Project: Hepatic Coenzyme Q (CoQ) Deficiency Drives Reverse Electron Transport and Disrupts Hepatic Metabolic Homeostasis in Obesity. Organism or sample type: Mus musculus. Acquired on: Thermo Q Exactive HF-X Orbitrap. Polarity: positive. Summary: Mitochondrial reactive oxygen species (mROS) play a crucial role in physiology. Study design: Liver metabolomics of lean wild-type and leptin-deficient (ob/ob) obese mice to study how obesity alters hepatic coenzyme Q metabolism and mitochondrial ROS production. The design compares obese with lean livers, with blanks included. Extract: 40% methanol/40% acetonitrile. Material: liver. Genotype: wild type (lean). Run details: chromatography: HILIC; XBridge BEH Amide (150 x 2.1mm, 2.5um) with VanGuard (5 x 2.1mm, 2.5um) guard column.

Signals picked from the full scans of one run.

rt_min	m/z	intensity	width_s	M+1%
5.77	202.922	1.1e5	10	-
5.77	296.957	8.9e4	15	-
5.77	286.943	8.7e4	15	-
5.77	168.946	7.0e4	15	-
5.77	162.929	5.8e4	10	-
5.77	268.893	5.5e4	9	-
5.77	179.995	5.3e4	13	-
5.77	362.929	5.0e4	12	-
5.77	310.904	5.0e4	10	-
5.77	426.988	4.1e4	15	-
5.77	214.954	4.1e4	16	-
5.77	181.974	3.7e4	15	-
5.77	164.967	2.6e4	38	-
5.77	156.979	2.6e4	11	-
5.77	263.977	2.5e4	12	-
5.77	338.945	2.3e4	12	-
5.77	266.974	2.1e4	12	-
5.77	178.961	2.1e4	9	-
5.77	144.102	1.8e4	6	-
5.79	186.009	2.1e5	4	-
5.79	235.913	2.1e5	12	-
5.79	123.965	1.9e5	6	-
5.79	204.940	1.1e5	13	-
5.79	255.981	6.3e4	15	-
5.79	131.962	5.9e4	6	-
5.79	120.081	5.8e4	18	-
5.79	175.985	5.6e4	34	-
5.79	326.935	4.1e4	10	-
5.79	176.128	3.9e4	9	-
5.79	214.112	2.7e4	13	-
5.79	402.921	2.6e4	10	-
5.79	344.880	2.5e4	9	-
5.79	175.001	2.3e4	51	-
5.79	386.890	2.3e4	10	-
5.79	502.973	2.2e4	12	-
5.79	177.981	2.1e4	33	-
5.79	410.105	1.9e4	6	-
5.82	113.108	6.1e4	33	-
5.82	130.086	6.1e4	6	-
5.82	166.086	6.0e4	6	-
5.82	142.035	5.4e4	42	-
5.82	250.892	3.9e4	4	-
5.84	228.080	2.2e5	6	-
5.84	78.956	2.0e5	7	-
5.84	307.028	1.1e5	6	-
5.87	222.046	2.0e5	5	-
5.87	284.060	2.0e5	5	-
5.87	323.129	1.6e5	16	15
5.87	352.892	9.9e4	9	-
5.87	195.994	9.8e4	4	-
5.87	305.044	9.5e4	5	-
5.87	208.031	5.8e4	8	-
5.87	287.056	5.3e4	4	-
5.87	207.023	4.7e4	4	-
5.87	377.936	2.7e4	15	-
5.87	354.890	2.5e4	8	-
5.87	454.213	1.9e4	12	-
5.89	454.832	1.4e5	9	-
5.89	650.787	1.1e5	6	-
5.89	748.763	8.4e4	6	-
5.89	418.893	5.0e4	9	-
5.89	98.924	4.9e4	9	-
5.89	670.738	4.2e4	5	-
5.89	668.740	4.1e4	5	-
5.89	112.896	4.0e4	8	-
5.89	518.971	3.5e4	6	-
5.89	497.236	3.1e4	11	-
5.89	411.877	2.8e4	9	-
5.89	209.105	2.5e4	11	-
5.91	486.838	2.4e5	6	-
5.91	588.861	2.1e5	6	-
5.91	668.758	2.0e5	5	-
5.91	434.867	1.9e5	5	-
5.91	766.735	1.9e5	5	-
5.91	584.815	1.9e5	5	-
5.91	628.805	1.7e5	5	-
5.91	180.872	1.4e5	8	-
5.91	864.713	1.4e5	5	-
5.91	194.905	1.4e5	6	-
5.91	570.782	1.3e5	5	-
5.91	686.837	1.3e5	5	-
5.91	274.852	1.3e5	6	-
5.91	960.692	1.3e5	5	-
5.91	806.806	1.2e5	5	-
5.91	488.836	1.2e5	5	-
5.91	586.813	8.6e4	5	-
5.91	808.804	8.0e4	5	-
5.91	590.858	7.9e4	5	-
5.91	179.983	7.8e4	8	-
5.91	630.803	7.6e4	5	-
5.91	846.740	7.4e4	5	-
5.91	77.927	7.0e4	6	-
5.91	784.815	7.0e4	5	-
5.91	318.879	6.7e4	5	-
5.91	388.861	6.4e4	5	-
5.91	530.828	6.4e4	5	-
5.91	688.836	5.8e4	5	-
5.91	750.762	5.6e4	5	-
5.91	652.785	5.4e4	6	-
5.91	684.787	5.3e4	5	-
5.91	670.757	5.3e4	5	-
5.91	768.735	5.2e4	5	-
5.91	276.850	4.8e4	6	-
5.91	376.826	4.4e4	5	-
5.91	848.739	3.9e4	5	-
5.91	786.812	3.9e4	5	-
5.91	516.871	3.6e4	5	-
5.91	768.714	3.3e4	5	-
5.91	766.716	3.2e4	5	-
5.91	166.951	3.0e4	5	-
5.91	220.902	3.0e4	5	-
5.91	138.920	2.8e4	9	-
5.91	624.750	2.5e4	5	-
5.91	804.672	2.4e4	5	-
5.91	608.719	2.1e4	5	-
5.91	441.261	1.9e4	9	-
5.93	182.888	1.5e5	7	-
5.93	317.115	1.2e5	12	19
5.93	137.936	9.0e4	9	-
5.93	614.847	4.8e4	5	-
5.93	212.956	4.3e4	8	-
5.93	428.796	4.0e4	6	-
5.93	79.990	3.5e4	9	-
5.93	122.925	3.4e4	6	-
5.93	278.952	3.3e4	6	-
5.96	356.855	2.1e5	9	-
5.96	398.923	1.7e5	11	-
5.96	350.896	1.6e5	11	-
5.96	276.908	7.8e4	9	-
5.96	453.210	7.8e4	16	-
5.96	432.842	6.7e4	11	-
5.96	184.886	6.4e4	5	-
5.96	470.864	6.3e4	8	-
5.96	498.898	4.7e4	6	-
5.96	312.902	4.6e4	11	-
5.96	237.979	4.5e4	15	-
5.96	176.933	4.1e4	11	-
5.96	536.836	3.6e4	8	-
5.96	448.873	2.5e4	8	-
5.96	298.922	2.5e4	11	-
5.96	219.939	1.8e4	8	-
5.98	114.032	1.6e5	5	-
5.98	156.042	1.2e5	5	-
5.98	351.099	9.5e4	13	22
5.98	314.845	8.0e4	11	-
5.98	474.910	7.8e4	15	-
5.98	214.963	7.7e4	18	-
5.98	340.881	7.3e4	11	-
5.98	429.240	6.8e4	11	24
5.98	302.945	6.2e4	12	-
5.98	409.272	6.1e4	13	-
5.98	281.090	5.7e4	11	-
5.98	334.864	4.9e4	5	-
5.98	375.098	4.8e4	5	-
5.98	442.962	4.8e4	10	-
5.98	438.858	4.6e4	11	-
5.98	314.787	4.5e4	7	-
5.98	165.967	4.4e4	5	-
5.98	258.878	3.9e4	4	-
5.98	232.842	3.5e4	11	-
5.98	313.900	3.3e4	12	-
5.98	452.919	3.2e4	13	-
5.98	480.927	2.6e4	8	-
5.98	316.843	2.3e4	9	-
5.98	254.917	1.9e4	8	-
6.00	162.900	2.2e5	8	-
6.00	252.919	1.3e5	8	-
6.00	334.922	1.2e5	8	-
6.00	258.936	9.0e4	9	-
6.00	298.814	7.0e4	7	-
6.00	216.868	5.7e4	5	-
6.00	236.888	4.9e4	10	-
6.00	122.965	4.3e4	15	-
6.00	416.868	3.9e4	7	-
6.00	458.936	3.9e4	7	-
6.00	298.871	3.8e4	7	-
6.00	382.949	3.0e4	5	-
6.00	201.933	2.9e4	7	-
6.00	336.918	2.7e4	8	-
6.02	164.007	2.2e5	5	-
6.02	78.956	2.0e5	12	-
6.02	284.972	1.4e5	10	-
6.02	267.968	1.3e5	5	-
6.02	269.966	1.1e5	5	-
6.02	282.840	7.5e4	8	-
6.02	354.942	6.1e4	11	-
6.02	138.993	6.1e4	4	-
6.02	318.891	5.0e4	8	-
6.02	154.942	4.4e4	11	-
6.02	203.035	3.9e4	5	-
6.02	140.991	2.9e4	4	-
6.02	320.944	1.9e4	15	-
6.02	80.952	1.9e4	16	-
6.02	204.968	1.8e4	7	-
6.04	360.958	1.4e5	11	-
6.04	236.945	8.0e4	12	-
6.04	151.144	5.8e4	5	-
6.04	200.894	5.7e4	8	-
6.04	146.926	4.9e4	18	-
6.04	307.028	4.0e4	10	-
6.04	276.880	3.9e4	10	-
6.04	98.058	3.6e4	5	-
6.04	436.945	3.6e4	11	-
6.04	400.894	3.3e4	10	-
6.04	312.931	2.7e4	12	-
6.04	183.025	2.2e4	16	-
6.04	194.877	2.2e4	7	-
6.04	358.826	2.0e4	5	-
6.04	309.027	2.0e4	8	-
6.04	358.883	2.0e4	7	-
6.04	282.897	1.9e4	7	-
6.04	322.832	1.8e4	7	-
6.07	165.051	1.4e5	20	-
6.07	318.948	8.6e4	12	-
6.07	266.866	7.4e4	10	-
6.07	220.914	6.6e4	11	-
6.07	176.023	4.6e4	16	-
6.07	111.092	4.5e4	18	-
6.07	302.917	4.5e4	11	-
6.07	234.870	4.1e4	8	-
6.07	132.102	2.7e4	18	-
6.07	300.841	2.7e4	10	-
6.07	151.048	2.4e4	6	-
6.07	176.128	2.4e4	6	-
6.07	342.852	2.4e4	8	-
6.07	394.934	2.4e4	10	-
6.07	378.903	2.0e4	10	-
6.07	384.920	2.0e4	15	-
6.07	306.858	1.8e4	8	-
6.07	182.025	1.8e4	10	-
6.09	177.007	1.7e5	19	-
6.09	146.081	1.3e5	8	-
6.09	218.034	1.2e5	22	-
6.09	131.962	1.1e5	15	-
6.09	97.992	1.0e5	18	-
6.09	260.906	6.1e4	11	-
6.09	218.896	5.4e4	14	-
6.09	184.920	4.4e4	14	-
6.09	162.006	3.1e4	16	-
6.09	176.983	3.0e4	19	-
6.09	102.969	2.7e4	18	-
6.09	284.867	2.5e4	12	-
6.09	178.903	2.4e4	15	-
6.09	220.181	2.3e4	18	-
6.09	191.154	2.2e4	15	-
6.09	195.018	2.2e4	15	-
6.12	133.086	2.0e5	10	-
6.12	112.979	8.5e4	20	-
6.12	137.107	8.5e4	19	-
6.12	185.022	7.1e4	23	-
6.12	145.979	4.8e4	14	-
6.12	274.975	4.0e4	15	-
6.12	140.997	3.7e4	15	-
6.12	256.070	3.4e4	12	-
6.12	170.129	3.0e4	31	-
6.12	96.958	3.0e4	14	-
6.12	358.368	2.6e4	14	-
6.12	154.134	2.3e4	15	-
6.12	140.032	2.3e4	18	-
6.12	140.999	2.1e4	18	-
6.12	192.102	2.0e4	15	-
6.12	342.909	2.0e4	14	-
6.12	156.979	2.0e4	14	-
6.12	177.981	1.9e4	15	-
6.12	196.918	1.8e4	16	-
6.12	194.886	1.8e4	11	-
6.14	338.968	1.3e5	16	-
6.14	254.071	7.6e4	14	-
6.14	237.911	6.9e4	12	-
6.14	131.082	6.8e4	7	-
6.14	177.139	5.7e4	16	-
6.14	175.985	5.1e4	19	-
6.14	210.899	4.4e4	12	-
6.14	212.897	3.5e4	12	-
6.14	164.967	2.7e4	18	-
6.14	192.123	2.5e4	11	-
6.14	326.878	2.5e4	14	-
6.14	182.026	2.2e4	9	-
6.14	219.018	2.0e4	16	-
6.14	165.139	2.0e4	15	-
6.14	162.993	1.9e4	12	-
6.16	92.017	1.8e5	7	-
6.16	194.118	1.7e5	16	-
6.16	189.001	1.2e5	7	-
6.16	229.977	9.1e4	7	-
6.16	212.149	6.3e4	15	-
6.16	147.974	5.2e4	7	-
6.16	300.089	4.9e4	5	-
6.16	311.980	4.6e4	7	-
6.16	255.981	4.6e4	15	-
6.16	198.070	3.8e4	8	-
6.16	202.180	3.4e4	16	-
6.16	90.092	3.3e4	16	-
6.16	193.984	2.7e4	8	-
6.16	222.112	2.7e4	11	-
6.16	139.972	2.7e4	18	-
6.16	209.958	2.4e4	5	-
6.16	213.970	2.2e4	12	-
6.16	299.970	2.2e4	14	-
6.16	327.954	2.1e4	5	-
6.16	144.950	2.0e4	12	-
6.16	100.076	2.0e4	20	-
6.16	324.846	1.9e4	11	-
6.18	160.097	2.3e5	14	7
6.18	118.087	1.8e5	16	5
6.18	152.049	1.2e5	8	-
6.18	153.991	1.1e5	7	-
6.18	113.108	5.2e4	16	-
6.18	204.123	4.6e4	14	-
6.18	187.967	3.3e4	5	-
6.18	156.113	2.6e4	16	-
6.18	276.940	2.4e4	12	-
6.18	215.096	2.1e4	5	-
6.18	196.145	2.0e4	15	-
6.21	89.060	2.3e5	15	-
6.21	327.201	1.4e5	14	21
6.21	297.991	1.4e5	16	-
6.21	152.022	1.2e5	8	-
6.21	177.112	1.1e5	14	-
6.21	200.997	1.0e5	19	-
6.21	114.067	1.0e5	5	-
6.21	190.130	8.6e4	5	-
6.21	230.045	8.1e4	5	-
6.21	192.015	7.9e4	7	-
6.21	168.123	6.1e4	15	-
6.21	235.025	4.7e4	5	-
6.21	297.202	3.6e4	10	-
6.21	214.954	3.0e4	19	-
6.21	274.941	2.9e4	12	-
6.21	152.071	2.4e4	14	-
6.21	97.077	2.2e4	14	-
6.21	99.979	2.0e4	20	-
6.23	182.032	2.2e5	20	-
6.23	104.071	1.7e5	5	-
6.23	388.254	1.7e5	14	17
6.23	157.975	1.6e5	18	-
6.23	138.968	1.5e5	15	-
6.23	158.973	1.2e5	20	-
6.23	256.965	9.0e4	16	-
6.23	204.940	8.3e4	16	-
6.23	225.208	7.5e4	16	-
6.23	252.027	6.7e4	5	-
6.23	159.970	6.6e4	21	-
6.23	296.957	5.7e4	12	-
6.23	179.995	4.3e4	14	-
6.23	253.176	4.2e4	8	-
6.23	162.929	4.2e4	11	-
6.23	250.941	4.1e4	15	-
6.23	313.144	3.7e4	16	-
6.23	216.033	3.6e4	5	-
6.23	240.056	3.3e4	12	-
6.23	139.018	3.1e4	18	-
6.23	181.974	3.0e4	14	-
6.23	204.016	2.8e4	18	-
6.23	298.953	2.8e4	8	-
6.23	139.123	2.6e4	16	-
6.23	168.150	2.5e4	16	-
6.23	184.046	2.3e4	16	-
6.23	371.228	2.1e4	14	-
6.23	166.052	2.0e4	16	-
6.23	320.918	2.0e4	11	-
6.23	175.001	1.8e4	23	-
6.25	286.943	1.1e5	5	-
6.25	244.932	9.0e4	11	-
6.25	250.892	7.0e4	15	-
6.25	267.968	6.3e4	4	-
6.25	420.971	6.2e4	15	-
6.25	310.904	5.4e4	4	-
6.25	326.935	5.0e4	4	-
6.25	380.956	3.9e4	9	-
6.25	282.005	3.3e4	5	-
6.25	152.949	2.2e4	9	-
6.27	174.082	1.5e5	12	15
6.27	274.910	1.2e5	5	-
6.27	168.946	1.1e5	6	-
6.27	122.072	9.4e4	10	-
6.27	242.962	9.3e4	10	-
6.27	148.035	7.0e4	5	-
6.27	280.954	6.3e4	13	-
6.27	490.942	5.2e4	8	-
6.27	144.048	3.9e4	12	-
6.27	356.913	3.9e4	8	-
6.29	316.921	2.3e5	9	-
6.29	210.957	1.5e5	9	-
6.29	468.976	1.3e5	9	-
6.29	258.044	9.0e4	5	-
6.29	308.934	8.6e4	9	-
6.29	181.982	7.3e4	38	-
6.29	335.125	5.6e4	9	-
6.29	291.022	3.8e4	7	-
6.29	472.940	3.1e4	5	-
6.29	135.003	2.1e4	5	-
6.31	644.934	2.4e5	5	-
6.31	562.930	2.4e5	5	-
6.31	866.982	2.1e5	5	-
6.31	496.958	2.0e5	6	-
6.31	509.948	1.9e5	5	-
6.31	726.937	1.8e5	5	-
6.31	448.979	1.8e5	5	-
6.31	550.950	1.7e5	5	-
